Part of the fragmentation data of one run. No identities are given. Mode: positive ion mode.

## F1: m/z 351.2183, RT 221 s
{"mz": [292.148, 175.100, 239.158, 333.202, 158.996, 349.161, 207.173, 276.097, 209.115, 335.203, 217.082, 349.059, 349.197],
 "intensity": [100, 96, 96, 89, 85, 85, 81, 81, 74, 74, 70, 70, 67]}

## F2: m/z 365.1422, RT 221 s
{"mz": [195.102, 267.165, 120.065, 201.098, 215.097, 235.129, 320.194, 187.101, 211.092, 271.079, 361.090, 141.127, 249.183, 290.116],
 "intensity": [100, 95, 56, 56, 53, 53, 53, 51, 51, 51, 49, 47, 47, 47]}

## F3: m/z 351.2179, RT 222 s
{"mz": [351.214, 349.198, 349.234, 334.306, 138.020, 324.098, 149.058, 151.975, 184.116, 226.237, 262.136, 97.036, 145.104, 271.266],
 "intensity": [100, 14, 3, 3, 3, 3, 2, 2, 2, 2, 2, 2, 2, 2]}

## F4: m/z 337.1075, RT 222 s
{"mz": [337.105, 335.181, 335.143, 223.075, 237.060, 258.083, 146.068, 154.026, 246.071, 320.151, 105.073, 189.127, 200.071, 256.033],
 "intensity": [100, 43, 8, 7, 7, 7, 6, 6, 6, 6, 6, 6, 6, 5]}

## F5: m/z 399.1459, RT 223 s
{"mz": [200.075, 155.016, 91.055, 201.078, 202.071, 157.012],
 "intensity": [100, 24, 11, 11, 8, 3]}

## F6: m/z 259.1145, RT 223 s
{"mz": [200.074, 237.058, 155.017, 246.065, 91.055, 219.051, 156.020, 201.077, 228.053, 238.058, 202.068, 104.932, 230.996, 256.037],
 "intensity": [100, 68, 49, 32, 29, 16, 15, 14, 12, 10, 10, 9, 9, 7]}

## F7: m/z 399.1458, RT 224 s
{"mz": [200.075, 155.017, 91.055, 201.077, 202.070, 156.020, 157.014],
 "intensity": [100, 29, 12, 11, 8, 4, 2]}

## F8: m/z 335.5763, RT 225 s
{"mz": [200.073, 120.079, 274.040, 290.179, 211.980, 209.992, 238.018, 135.097, 103.054, 253.049, 108.086, 254.040, 326.066, 150.070],
 "intensity": [100, 55, 55, 53, 46, 43, 42, 36, 35, 35, 34, 34, 34, 32]}

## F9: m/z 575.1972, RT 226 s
{"mz": [475.657, 476.156, 376.125, 476.656, 277.094, 385.126, 286.094, 386.132, 372.118, 274.041, 295.098, 477.650, 200.076, 268.085],
 "intensity": [100, 60, 57, 50, 46, 36, 30, 22, 22, 21, 21, 20, 19, 19]}

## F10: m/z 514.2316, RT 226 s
{"mz": [200.074, 155.018, 328.087, 201.077, 279.138, 297.147, 418.108, 91.054, 133.084, 227.997, 512.300, 274.037, 298.151, 398.114],
 "intensity": [100, 19, 17, 13, 13, 11, 10, 9, 9, 8, 7, 7, 7, 7]}

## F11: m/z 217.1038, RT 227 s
{"mz": [155.016, 200.075, 156.021, 201.076, 91.055, 157.011, 202.069, 203.076, 115.053, 161.136, 177.977, 203.130, 204.074, 215.089],
 "intensity": [100, 60, 20, 15, 8, 4, 4, 3, 2, 2, 2, 2, 2, 2]}

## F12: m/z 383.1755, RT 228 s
{"mz": [193.013, 365.157, 279.086, 109.030, 165.020, 366.167, 194.016, 381.184, 211.023, 185.114, 105.092, 261.077, 323.089, 337.115],
 "intensity": [100, 26, 15, 10, 9, 6, 6, 6, 5, 5, 4, 4, 4, 3]}

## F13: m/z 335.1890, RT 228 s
{"mz": [167.063, 150.061, 149.062, 134.043, 91.060, 253.175, 316.229, 171.103, 139.113, 274.175, 105.034, 106.037, 147.012, 239.131],
 "intensity": [100, 90, 80, 66, 59, 59, 59, 56, 51, 51, 49, 49, 49, 49]}

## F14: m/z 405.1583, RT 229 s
{"mz": [213.107, 231.117, 227.124, 311.127, 193.121, 223.075, 403.174, 151.070, 363.178, 142.961, 176.984, 290.035, 323.115, 107.082],
 "intensity": [100, 93, 88, 66, 63, 63, 63, 59, 59, 54, 54, 54, 54, 51]}

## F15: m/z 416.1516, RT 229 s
{"mz": [217.084, 222.059, 218.085, 413.211, 219.088, 414.222, 105.030, 223.054, 227.141, 168.069, 314.101, 115.055, 207.075, 223.080],
 "intensity": [100, 31, 28, 12, 11, 10, 9, 9, 8, 8, 8, 7, 7, 7]}

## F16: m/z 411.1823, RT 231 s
{"mz": [217.084, 223.081, 218.091, 235.095, 314.118, 409.219, 287.052, 131.084, 249.145, 409.255, 305.058, 329.922, 235.065, 195.099],
 "intensity": [100, 16, 10, 9, 8, 7, 5, 5, 5, 5, 5, 4, 4, 4]}

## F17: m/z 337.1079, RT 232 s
{"mz": [337.104, 297.064, 335.224, 335.183, 151.099, 321.173, 277.149, 179.002, 253.995, 279.054, 335.340, 227.099, 326.292, 277.187],
 "intensity": [100, 15, 11, 11, 10, 10, 9, 9, 9, 9, 8, 8, 8, 8]}

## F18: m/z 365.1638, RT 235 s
{"mz": [193.015, 363.176, 149.036, 223.096, 181.080, 153.095, 223.134, 136.994, 165.018, 324.037, 99.056, 121.104, 200.077, 264.853],
 "intensity": [100, 82, 61, 57, 55, 52, 52, 48, 48, 48, 45, 45, 45, 45]}

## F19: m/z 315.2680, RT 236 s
{"mz": [212.201, 149.059, 213.205, 105.036, 315.267, 150.064, 267.139, 287.069, 141.094, 171.095, 214.206, 215.132, 164.113, 143.087],
 "intensity": [100, 31, 14, 10, 10, 7, 5, 5, 5, 5, 5, 5, 4, 4]}

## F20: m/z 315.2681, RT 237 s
{"mz": [212.200, 213.203, 105.033, 149.059, 313.192, 294.051, 233.109, 296.168, 97.067, 134.094, 150.062, 151.111, 165.097, 298.046],
 "intensity": [100, 28, 24, 22, 12, 9, 7, 7, 7, 6, 6, 6, 6, 6]}

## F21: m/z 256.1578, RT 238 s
{"mz": [163.076, 105.033, 164.078, 165.078, 200.078, 106.038, 215.026, 191.059],
 "intensity": [100, 24, 13, 3, 3, 3, 3, 2]}

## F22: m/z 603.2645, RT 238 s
{"mz": [365.134, 366.140, 261.111, 367.133, 262.111, 363.165, 121.071, 558.945, 532.657, 466.950, 598.012, 267.708, 293.104, 449.165],
 "intensity": [100, 41, 25, 21, 13, 11, 10, 10, 10, 9, 9, 9, 9, 9]}

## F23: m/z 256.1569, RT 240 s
{"mz": [163.075, 105.034, 164.079, 155.013, 115.077, 245.089, 200.073, 123.046, 133.087, 205.074, 213.113, 239.134, 91.054, 239.054],
 "intensity": [100, 48, 42, 10, 9, 9, 9, 8, 8, 8, 8, 8, 8, 8]}

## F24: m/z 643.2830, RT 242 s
{"mz": [181.049, 343.104, 199.067, 182.050, 403.166, 190.017, 198.986, 289.102, 101.065, 304.180, 209.121, 381.162, 273.162, 284.086],
 "intensity": [100, 30, 21, 17, 16, 12, 12, 11, 11, 11, 11, 11, 10, 10]}

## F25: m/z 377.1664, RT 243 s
{"mz": [258.101, 105.031, 197.081, 295.089, 215.020, 160.993, 141.111, 277.075, 197.010, 167.096, 319.202, 189.042, 261.117, 171.116],
 "intensity": [100, 29, 27, 25, 23, 18, 18, 16, 16, 15, 13, 11, 11, 10]}

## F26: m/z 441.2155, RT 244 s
{"mz": [441.210, 227.063, 239.118, 258.112, 324.685, 433.163, 255.178, 341.153, 125.096, 257.126, 369.231, 145.099, 291.126, 291.948],
 "intensity": [100, 9, 8, 8, 7, 7, 7, 7, 6, 6, 6, 6, 6, 6]}

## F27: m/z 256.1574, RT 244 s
{"mz": [163.075, 117.091, 105.033, 164.080, 239.127, 106.037, 123.047, 215.045, 235.117, 124.047, 165.098, 232.178, 235.044, 237.192],
 "intensity": [100, 21, 17, 15, 9, 7, 5, 3, 3, 3, 3, 3, 3, 3]}

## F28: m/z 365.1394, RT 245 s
{"mz": [365.136, 243.103, 363.172, 188.139, 280.156, 345.079, 114.055, 213.105, 251.136, 269.060, 277.136, 162.062, 166.090, 215.074],
 "intensity": [100, 7, 7, 5, 4, 4, 4, 4, 4, 4, 4, 4, 4, 4]}

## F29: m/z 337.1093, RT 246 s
{"mz": [337.106, 335.217, 335.189, 135.014, 167.078, 139.031, 136.081, 105.034, 107.084, 136.999, 195.104, 236.011, 167.032, 236.091],
 "intensity": [100, 16, 10, 8, 7, 7, 7, 6, 6, 6, 6, 6, 6, 6]}

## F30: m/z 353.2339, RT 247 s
{"mz": [351.217, 315.116, 219.161, 253.036, 335.221, 111.078, 232.218, 152.076, 193.121, 163.078, 177.126, 181.132, 214.116, 307.968],
 "intensity": [100, 26, 25, 25, 25, 23, 23, 22, 22, 21, 21, 21, 21, 21]}

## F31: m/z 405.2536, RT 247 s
{"mz": [387.238, 388.241, 227.129, 245.140, 369.225, 217.141, 189.112, 125.097, 246.145, 370.220, 371.226, 211.140, 171.100, 172.130],
 "intensity": [100, 26, 23, 22, 21, 20, 15, 7, 6, 5, 5, 5, 5, 5]}

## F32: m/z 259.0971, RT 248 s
{"mz": [200.069, 259.099, 207.148, 232.112, 163.073, 241.022, 117.090, 155.015, 202.077, 230.108],
 "intensity": [100, 79, 43, 41, 38, 38, 36, 36, 36, 33]}

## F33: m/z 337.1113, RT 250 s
{"mz": [335.175, 205.121, 141.092, 184.135, 245.880, 285.224, 305.166, 281.152, 299.172, 335.307],
 "intensity": [100, 67, 64, 56, 56, 56, 56, 53, 53, 53]}

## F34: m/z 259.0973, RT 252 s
{"mz": [259.095, 164.082, 163.083, 257.247, 143.106, 208.102, 155.013, 200.072, 159.081, 167.144, 172.111, 179.000, 257.126, 115.070],
 "intensity": [100, 9, 8, 7, 6, 6, 6, 5, 5, 5, 5, 5, 5, 5]}

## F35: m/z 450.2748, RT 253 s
{"mz": [245.138, 415.233, 227.128, 416.233, 228.132, 397.220, 107.092, 246.143, 399.230, 161.096, 171.105, 308.167, 101.099, 125.096],
 "intensity": [100, 52, 29, 25, 24, 20, 13, 11, 10, 9, 8, 8, 8, 7]}

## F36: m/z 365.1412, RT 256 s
{"mz": [363.208, 363.440, 133.106, 158.062, 363.164, 107.086, 218.117, 302.028, 349.217, 213.174, 243.103, 286.144, 160.134, 185.097],
 "intensity": [100, 70, 68, 65, 65, 62, 59, 59, 59, 57, 57, 57, 51, 51]}

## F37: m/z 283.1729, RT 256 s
{"mz": [107.049, 189.127, 283.171, 133.065, 147.080, 223.060, 177.169, 108.055, 177.124, 185.094, 222.063, 265.158, 145.068, 156.992],
 "intensity": [100, 43, 25, 19, 16, 10, 9, 9, 9, 9, 8, 8, 8, 8]}

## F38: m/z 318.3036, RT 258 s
{"mz": [318.300, 239.106, 262.117, 209.156, 276.174, 279.172, 273.218, 290.127, 123.077, 255.112, 256.085, 271.109, 183.109, 125.099],
 "intensity": [100, 12, 10, 9, 9, 9, 9, 9, 8, 8, 8, 8, 8, 8]}

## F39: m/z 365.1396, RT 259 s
{"mz": [365.136, 363.206, 327.176, 345.196, 121.067, 331.185, 177.100, 212.073, 229.053, 237.105, 318.198, 143.068, 219.829, 275.084],
 "intensity": [100, 26, 10, 8, 6, 6, 5, 5, 5, 5, 5, 5, 5, 5]}

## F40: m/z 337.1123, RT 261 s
{"mz": [264.110, 335.181, 301.095, 335.220, 208.019, 239.972, 319.209, 97.101, 171.114, 261.081, 105.089, 153.024, 162.097],
 "intensity": [100, 72, 56, 53, 51, 49, 49, 47, 47, 47, 44, 44, 44]}

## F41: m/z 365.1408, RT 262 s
{"mz": [365.136, 363.338, 363.207, 363.177, 221.128, 121.104, 327.148, 253.140, 107.051, 173.078, 177.092, 279.085, 319.199, 111.965],
 "intensity": [100, 7, 6, 6, 5, 5, 4, 4, 4, 4, 4, 4, 4, 3]}

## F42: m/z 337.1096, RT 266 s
{"mz": [335.181, 335.208, 262.220, 221.116, 335.143, 317.131, 232.169, 235.135, 175.111, 179.103, 224.127, 330.052, 221.158, 251.186],
 "intensity": [100, 85, 52, 50, 50, 46, 44, 44, 42, 42, 42, 42, 40, 40]}

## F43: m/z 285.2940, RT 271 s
{"mz": [240.232, 241.236, 119.093, 202.943, 95.084, 252.066, 183.060, 163.149, 245.889, 269.178, 107.086, 283.085, 283.144, 121.104],
 "intensity": [100, 37, 11, 11, 10, 10, 10, 9, 9, 9, 9, 9, 9, 8]}

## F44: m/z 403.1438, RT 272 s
{"mz": [403.140, 284.069, 329.067, 311.054, 282.053, 308.065, 327.085, 238.059, 357.046, 99.044, 387.107, 123.006, 302.086, 313.067],
 "intensity": [100, 11, 10, 10, 9, 9, 8, 8, 8, 7, 7, 7, 7, 7]}

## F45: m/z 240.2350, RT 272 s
{"mz": [240.232, 164.081, 105.034, 163.076, 197.014, 106.037, 160.081, 97.068, 228.116, 132.993, 147.118, 154.968, 167.004, 219.084],
 "intensity": [100, 12, 11, 10, 8, 6, 6, 6, 6, 6, 6, 6, 6, 6]}

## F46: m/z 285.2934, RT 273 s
{"mz": [285.289, 240.232, 241.236, 106.087, 183.063, 267.195, 191.180, 162.026, 264.837, 172.124, 197.086, 198.162, 201.044, 207.028],
 "intensity": [100, 56, 15, 8, 3, 3, 3, 3, 3, 3, 3, 3, 3, 3]}

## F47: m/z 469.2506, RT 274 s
{"mz": [193.013, 279.087, 451.232, 261.077, 365.161, 194.017, 452.232, 175.002, 280.089, 262.079, 165.018, 434.252, 351.217, 324.205],
 "intensity": [100, 66, 52, 51, 30, 24, 18, 17, 16, 13, 12, 11, 9, 8]}

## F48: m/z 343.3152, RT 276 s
{"mz": [240.233, 163.076, 241.234, 327.080, 105.035, 261.101, 327.212, 175.045, 290.319, 302.117, 117.075, 107.040, 149.090, 223.105],
 "intensity": [100, 40, 35, 15, 11, 5, 4, 4, 4, 4, 4, 4, 4, 3]}

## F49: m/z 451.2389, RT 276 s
{"mz": [365.159, 193.013, 366.169, 449.260, 261.074, 227.130, 175.004, 194.011, 165.023, 211.023, 389.945, 129.095, 337.699, 425.157],
 "intensity": [100, 76, 47, 44, 42, 36, 32, 30, 27, 27, 27, 25, 25, 24]}

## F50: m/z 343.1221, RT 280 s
{"mz": [343.118, 163.075, 105.033, 285.077, 327.078, 153.020, 328.095, 299.093, 240.233, 181.017, 311.052, 267.062, 132.057, 256.075],
 "intensity": [100, 23, 8, 7, 7, 6, 6, 6, 5, 4, 4, 4, 4, 4]}

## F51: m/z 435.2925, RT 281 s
{"mz": [433.249, 433.143, 416.239, 95.064, 125.096, 292.060, 157.104, 184.054, 368.182, 177.129, 275.216, 121.037, 139.050, 297.113],
 "intensity": [100, 51, 36, 33, 33, 33, 32, 32, 32, 30, 30, 29, 29, 29]}

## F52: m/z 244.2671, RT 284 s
{"mz": [155.062, 219.927, 205.118, 207.144, 199.011, 179.146, 227.195, 174.136, 183.098, 222.084, 143.997, 165.161, 215.080, 225.096],
 "intensity": [100, 82, 79, 76, 73, 68, 65, 62, 62, 62, 59, 59, 56, 56]}

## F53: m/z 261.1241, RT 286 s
{"mz": [200.079, 129.072, 223.158, 237.017, 162.011, 180.014, 216.052],
 "intensity": [100, 84, 80, 80, 76, 76, 76]}

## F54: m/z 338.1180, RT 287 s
{"mz": [254.179, 335.212, 323.279, 295.273, 319.167, 168.141, 205.127, 282.123, 295.054, 315.929, 149.097, 225.111],
 "intensity": [100, 100, 93, 72, 72, 69, 69, 69, 69, 69, 66, 66]}

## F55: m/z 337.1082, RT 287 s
{"mz": [337.104, 335.218, 244.967, 183.084, 149.022, 204.129, 224.011, 225.072, 150.065, 171.139, 102.087, 118.947, 124.076, 190.126],
 "intensity": [100, 30, 10, 8, 8, 7, 7, 7, 7, 7, 6, 6, 6, 6]}

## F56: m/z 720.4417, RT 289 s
{"mz": [288.289, 433.149, 403.102, 404.102, 434.150, 289.292, 435.159, 106.084, 270.276, 388.087, 718.891, 423.244, 430.016, 221.134],
 "intensity": [100, 52, 37, 27, 23, 19, 18, 13, 11, 8, 8, 7, 7, 6]}

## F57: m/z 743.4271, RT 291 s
{"mz": [383.204, 384.204, 385.200, 740.426, 489.048, 430.256, 535.235, 561.317, 580.964, 237.158, 273.169, 133.060, 344.168, 395.240],
 "intensity": [100, 23, 10, 7, 7, 6, 6, 6, 6, 6, 6, 6, 6, 6]}

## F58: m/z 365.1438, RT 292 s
{"mz": [201.120, 135.083, 167.073, 171.043, 211.095, 110.069, 363.225, 329.258, 156.071, 293.223, 351.215, 363.318, 243.098, 363.178],
 "intensity": [100, 88, 88, 88, 88, 84, 84, 80, 76, 76, 76, 76, 52, 52]}

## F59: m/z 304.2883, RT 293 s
{"mz": [256.262, 179.007, 159.104, 301.061, 257.276, 223.140, 274.106, 299.149, 286.271],
 "intensity": [100, 59, 55, 50, 45, 43, 43, 43, 41]}

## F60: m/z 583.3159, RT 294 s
{"mz": [583.307, 581.336, 167.119, 99.044, 287.090, 417.692, 457.087, 166.090, 229.092, 267.160, 383.214, 177.111, 179.106, 343.242],
 "intensity": [100, 15, 11, 10, 10, 10, 10, 10, 10, 10, 10, 9, 9, 9]}

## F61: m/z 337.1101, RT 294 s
{"mz": [335.212, 161.121, 334.317, 195.171, 271.064, 299.190, 149.129, 179.852, 199.946, 211.087, 323.086, 335.179, 195.132, 321.165],
 "intensity": [100, 67, 64, 58, 58, 58, 56, 56, 56, 56, 56, 56, 53, 36]}

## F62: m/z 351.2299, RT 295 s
{"mz": [127.076, 349.198, 324.023, 109.064, 218.126, 248.117, 183.100, 198.949, 93.044, 228.131, 252.101, 97.048, 295.191, 333.207],
 "intensity": [100, 87, 64, 62, 62, 62, 59, 59, 56, 56, 56, 54, 54, 54]}

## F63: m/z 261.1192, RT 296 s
{"mz": [155.018, 182.077, 182.055, 236.115, 139.113, 252.142, 187.068, 162.006, 222.056, 231.053, 259.124, 202.081, 259.091],
 "intensity": [100, 67, 45, 45, 44, 42, 40, 36, 36, 36, 36, 35, 27]}

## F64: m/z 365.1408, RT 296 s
{"mz": [365.136, 247.072, 270.137, 309.187, 298.129, 183.065, 209.072, 244.118, 266.055, 317.911, 363.125, 279.119, 363.213],
 "intensity": [100, 8, 7, 7, 7, 6, 6, 6, 6, 6, 6, 6, 6]}

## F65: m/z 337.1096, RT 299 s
{"mz": [274.149, 111.085, 199.171, 129.063, 254.021, 272.102, 318.120, 131.086, 228.101, 236.011, 249.114, 264.132, 275.163, 199.123],
 "intensity": [100, 93, 76, 72, 72, 72, 72, 69, 69, 69, 69, 69, 69, 66]}

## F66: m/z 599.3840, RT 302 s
{"mz": [311.183, 312.186, 215.129, 279.086, 216.129, 301.197, 313.212, 579.276, 365.133, 101.060, 580.291, 193.010, 117.089, 438.164],
 "intensity": [100, 26, 23, 19, 13, 12, 11, 9, 9, 8, 8, 7, 7, 7]}

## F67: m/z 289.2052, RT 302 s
{"mz": [129.053, 185.117, 111.044, 101.061, 269.268, 271.188, 215.130, 186.122, 197.119, 227.057, 95.082, 130.063, 112.046, 157.124],
 "intensity": [100, 68, 42, 36, 29, 17, 15, 14, 13, 10, 9, 9, 9, 8]}

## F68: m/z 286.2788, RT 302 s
{"mz": [268.263, 185.117, 269.267, 129.055, 238.254, 250.249, 270.271, 111.043, 215.127, 151.114, 216.090, 201.092, 286.281, 175.003],
 "intensity": [100, 36, 36, 29, 22, 14, 11, 10, 10, 9, 8, 7, 7, 6]}

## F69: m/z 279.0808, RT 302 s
{"mz": [251.047, 279.077, 222.057, 277.175, 252.052, 152.059, 242.116, 233.037, 129.011, 163.152, 214.107, 251.088, 164.118, 269.062],
 "intensity": [100, 16, 13, 13, 11, 8, 7, 7, 6, 6, 6, 6, 6, 6]}

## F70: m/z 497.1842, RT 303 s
{"mz": [497.179, 271.191, 481.266, 203.019, 374.330, 265.216, 133.094, 372.190, 495.279, 97.048, 118.088, 337.100, 384.238, 95.047],
 "intensity": [100, 10, 5, 4, 4, 4, 3, 3, 3, 3, 3, 3, 3, 3]}

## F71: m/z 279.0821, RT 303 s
{"mz": [251.047, 163.074, 105.034, 232.109, 263.193, 154.073, 175.011, 138.074, 184.097, 203.936, 109.099, 152.065, 136.114, 164.154],
 "intensity": [100, 31, 12, 8, 8, 8, 8, 7, 7, 7, 7, 7, 7, 7]}

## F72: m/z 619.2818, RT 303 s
{"mz": [619.275, 303.123, 617.369, 583.315, 337.117, 413.210, 581.294, 261.088, 170.080, 187.066, 414.208, 228.131, 413.255, 227.127],
 "intensity": [100, 14, 13, 13, 12, 12, 10, 10, 9, 9, 9, 8, 8, 8]}

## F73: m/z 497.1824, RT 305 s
{"mz": [497.179, 261.112, 495.264, 132.087, 143.090, 352.654, 489.255, 221.075, 424.305, 182.141, 233.121, 237.185, 273.182, 341.208],
 "intensity": [100, 14, 14, 9, 9, 9, 9, 9, 9, 8, 8, 8, 8, 8]}

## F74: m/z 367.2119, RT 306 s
{"mz": [365.135, 367.210, 107.086, 155.072, 345.677, 243.099, 352.165, 123.083, 185.051, 329.171, 365.269, 133.983, 299.135, 333.169],
 "intensity": [100, 32, 6, 6, 6, 5, 5, 5, 5, 5, 5, 4, 4, 4]}

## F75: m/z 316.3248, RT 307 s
{"mz": [316.320, 149.058, 105.035, 185.119, 247.003, 163.159, 127.072, 165.161, 261.200, 109.102, 139.005, 204.976, 137.134, 206.985],
 "intensity": [100, 17, 8, 6, 6, 5, 5, 4, 4, 4, 4, 4, 4, 4]}

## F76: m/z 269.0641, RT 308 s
{"mz": [169.050, 236.094, 227.080, 125.099, 214.082, 178.055, 225.129, 156.171, 181.126, 215.144, 245.089, 267.154, 119.086, 196.110],
 "intensity": [100, 69, 58, 44, 41, 28, 27, 26, 26, 26, 26, 26, 25, 25]}

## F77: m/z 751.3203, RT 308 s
{"mz": [437.193, 438.195, 439.198, 337.239, 366.151, 749.432, 339.195, 225.179, 263.190, 152.051, 210.143, 413.263, 105.069, 193.013],
 "intensity": [100, 33, 15, 8, 7, 6, 6, 6, 5, 5, 5, 5, 5, 5]}

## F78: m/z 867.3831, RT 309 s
{"mz": [453.168, 454.169, 455.170, 456.168, 437.195, 449.249, 415.226, 731.302, 457.293, 133.062, 262.075, 119.089, 721.768, 263.116],
 "intensity": [100, 34, 12, 9, 8, 4, 4, 4, 4, 3, 3, 3, 3, 3]}

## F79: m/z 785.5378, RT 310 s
{"mz": [268.263, 371.327, 372.327, 269.264, 437.198, 270.265, 373.329, 119.089, 253.052, 455.224, 544.265, 105.071, 416.225, 550.942],
 "intensity": [100, 83, 31, 29, 13, 11, 8, 6, 6, 6, 6, 6, 6, 6]}

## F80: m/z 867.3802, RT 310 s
{"mz": [453.168, 454.171, 455.164, 437.188, 456.161, 313.171, 619.305, 867.369, 523.830, 803.441, 864.494, 178.136, 269.152, 449.233],
 "intensity": [100, 30, 19, 7, 5, 4, 4, 4, 4, 4, 4, 4, 4, 4]}

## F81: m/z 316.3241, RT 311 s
{"mz": [316.320, 149.059, 106.088, 105.034, 91.052, 107.089, 252.069, 197.064, 204.035, 139.108, 159.111, 149.005, 256.906, 293.107],
 "intensity": [100, 14, 7, 5, 4, 4, 4, 4, 4, 3, 3, 3, 3, 3]}

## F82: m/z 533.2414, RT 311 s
{"mz": [533.235, 531.383, 193.010, 531.284, 500.889, 279.175, 249.098, 191.109, 122.093, 136.086, 219.146, 237.188, 311.232, 480.499],
 "intensity": [100, 5, 4, 3, 3, 3, 3, 2, 2, 2, 2, 2, 2, 2]}

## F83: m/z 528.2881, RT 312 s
{"mz": [129.092, 193.014, 279.087, 493.242, 365.159, 280.091, 366.170, 130.093, 494.239, 407.170, 194.016, 193.085, 261.077, 512.257],
 "intensity": [100, 83, 81, 64, 56, 31, 17, 17, 16, 13, 11, 10, 10, 10]}

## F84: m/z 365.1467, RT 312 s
{"mz": [193.013, 95.049, 94.917, 115.089, 249.143, 348.233, 363.148, 145.054, 123.118, 207.136, 279.072, 237.075, 323.079, 350.191],
 "intensity": [100, 79, 76, 76, 76, 70, 70, 67, 61, 61, 61, 58, 58, 58]}

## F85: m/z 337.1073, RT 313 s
{"mz": [337.105, 335.219, 220.148, 260.995, 102.052, 130.054, 135.118, 159.119, 198.039, 263.093, 105.070, 233.112],
 "intensity": [100, 71, 10, 10, 8, 8, 7, 7, 7, 7, 7, 7]}

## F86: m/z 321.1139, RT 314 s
{"mz": [178.125, 177.081, 163.111, 186.199, 305.180, 209.012, 151.114, 216.128, 295.174, 319.224, 130.076, 147.077, 161.053, 292.138],
 "intensity": [100, 96, 93, 86, 86, 82, 79, 79, 79, 79, 75, 75, 75, 75]}

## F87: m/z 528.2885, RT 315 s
{"mz": [129.090, 279.085, 193.013, 365.159, 366.163, 130.094, 493.242, 280.092, 494.239, 512.297, 194.017, 261.074, 174.998, 226.036],
 "intensity": [100, 70, 58, 42, 16, 16, 16, 16, 15, 13, 12, 10, 10, 9]}

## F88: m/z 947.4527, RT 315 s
{"mz": [533.235, 534.239, 437.194, 447.164, 438.201, 535.249, 321.177, 531.938, 169.089, 365.166, 354.340, 707.317, 265.219, 738.415],
 "intensity": [100, 28, 14, 5, 4, 3, 3, 3, 3, 3, 2, 2, 2, 2]}

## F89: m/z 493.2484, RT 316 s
{"mz": [493.243, 407.182, 175.001, 176.004, 201.106, 194.017, 139.108, 266.204, 391.206, 332.654, 407.134, 446.128, 200.197, 236.139],
 "intensity": [100, 17, 13, 13, 12, 11, 10, 10, 9, 9, 9, 9, 8, 8]}

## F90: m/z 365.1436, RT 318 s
{"mz": [363.219, 247.122, 197.016, 123.041, 133.101, 137.062, 147.116, 160.113, 198.092, 243.104, 247.088, 322.050, 257.049, 140.114],
 "intensity": [100, 62, 59, 56, 56, 56, 56, 54, 54, 54, 54, 54, 51, 49]}

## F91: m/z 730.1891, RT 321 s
{"mz": [434.078, 416.062, 149.061, 417.062, 711.301, 625.224, 105.033, 193.015, 437.098, 261.076, 435.075, 131.088, 727.322, 155.082],
 "intensity": [100, 71, 48, 22, 20, 20, 18, 17, 14, 14, 13, 10, 9, 9]}

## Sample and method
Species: Homo sapiens
MS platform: maXis
Material: skin swab
Data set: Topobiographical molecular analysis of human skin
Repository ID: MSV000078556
